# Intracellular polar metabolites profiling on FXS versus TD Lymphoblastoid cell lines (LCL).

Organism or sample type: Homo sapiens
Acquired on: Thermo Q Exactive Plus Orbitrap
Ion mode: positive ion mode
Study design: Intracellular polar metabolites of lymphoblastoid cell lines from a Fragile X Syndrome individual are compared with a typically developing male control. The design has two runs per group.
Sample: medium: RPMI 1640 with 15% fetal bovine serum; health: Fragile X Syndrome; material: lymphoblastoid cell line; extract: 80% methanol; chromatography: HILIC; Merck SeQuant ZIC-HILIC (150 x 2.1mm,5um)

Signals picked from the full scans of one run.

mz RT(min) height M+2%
110.097 6.19 3.0e4 -
227.086 6.19 2.7e4 -
97.065 6.19 2.4e4 -
295.226 6.19 2.3e4 -
152.057 6.21 1.8e5 -
204.134 6.21 1.5e5 -
120.972 6.21 6.6e4 -
174.039 6.21 6.3e4 -
193.118 6.21 4.6e4 -
206.025 6.21 4.3e4 -
275.091 6.21 4.0e4 -
226.122 6.21 3.7e4 -
156.158 6.21 2.9e4 -
228.123 6.21 2.8e4 -
190.012 6.21 2.7e4 -
187.108 6.24 1.7e5 -
282.119 6.24 1.4e5 -
182.048 6.24 1.0e5 -
132.077 6.24 7.8e4 -
122.006 6.24 6.4e4 -
274.057 6.24 4.7e4 -
194.048 6.24 4.3e4 -
116.118 6.24 3.7e4 -
186.160 6.24 3.5e4 -
81.070 6.24 2.1e4 -
78.956 6.26 4.0e4 -
202.922 6.26 3.2e4 -
138.128 6.26 3.1e4 -
106.053 6.26 3.0e4 -
175.090 6.26 2.1e4 -
119.086 6.28 1.0e5 -
198.124 6.28 8.4e4 -
186.944 6.28 7.6e4 -
212.033 6.28 5.5e4 -
166.975 6.28 3.7e4 -
496.420 6.28 3.3e4 -
130.154 6.28 2.9e4 -
112.095 6.28 2.8e4 -
274.910 6.28 2.6e4 -
203.139 6.31 1.7e5 -
147.076 6.31 9.4e4 -
168.946 6.31 5.1e4 -
436.342 6.31 3.9e4 -
138.066 6.31 3.4e4 -
134.081 6.33 9.7e4 -
212.105 6.33 6.2e4 -
212.087 6.33 5.3e4 -
234.918 6.33 5.0e4 -
209.154 6.33 3.7e4 -
394.352 6.33 2.3e4 -
89.108 6.36 5.2e4 -
161.096 6.36 3.9e4 -
172.169 6.36 3.7e4 -
244.079 6.36 3.6e4 -
146.092 6.36 3.0e4 -
170.129 6.36 2.8e4 -
166.072 6.38 3.3e5 -
129.102 6.38 2.9e5 -
127.050 6.38 2.7e5 -
144.927 6.38 1.5e5 -
178.107 6.38 1.5e5 -
158.118 6.38 1.1e5 -
188.054 6.38 1.0e5 -
208.100 6.38 6.7e4 -
202.043 6.38 4.9e4 -
162.050 6.38 4.6e4 -
164.930 6.38 4.2e4 -
185.111 6.38 3.9e4 -
284.294 6.38 3.4e4 -
257.074 6.38 2.5e4 -
166.064 6.40 8.1e4 -
221.074 6.40 7.9e4 -
171.096 6.40 7.5e4 -
137.984 6.40 3.6e4 -
105.045 6.40 3.2e4 -
254.211 6.40 3.0e4 -
200.128 6.40 2.3e4 -
220.040 6.43 7.1e4 -
193.122 6.43 7.0e4 -
160.133 6.43 7.0e4 -
239.128 6.43 6.4e4 -
212.106 6.43 5.8e4 -
339.264 6.43 4.1e4 -
160.901 6.43 4.1e4 -
162.091 6.43 3.9e4 -
202.107 6.43 3.9e4 -
226.122 6.43 3.9e4 -
173.165 6.43 3.6e4 -
195.138 6.43 3.5e4 -
168.102 6.43 3.2e4 -
188.092 6.43 3.0e4 -
216.158 6.43 2.7e4 -
145.986 6.45 2.2e5 -
124.087 6.45 1.8e5 -
141.051 6.45 9.5e4 -
122.071 6.45 7.7e4 -
143.082 6.45 5.9e4 -
231.120 6.45 4.5e4 -
222.189 6.45 3.9e4 -
191.175 6.45 3.2e4 -
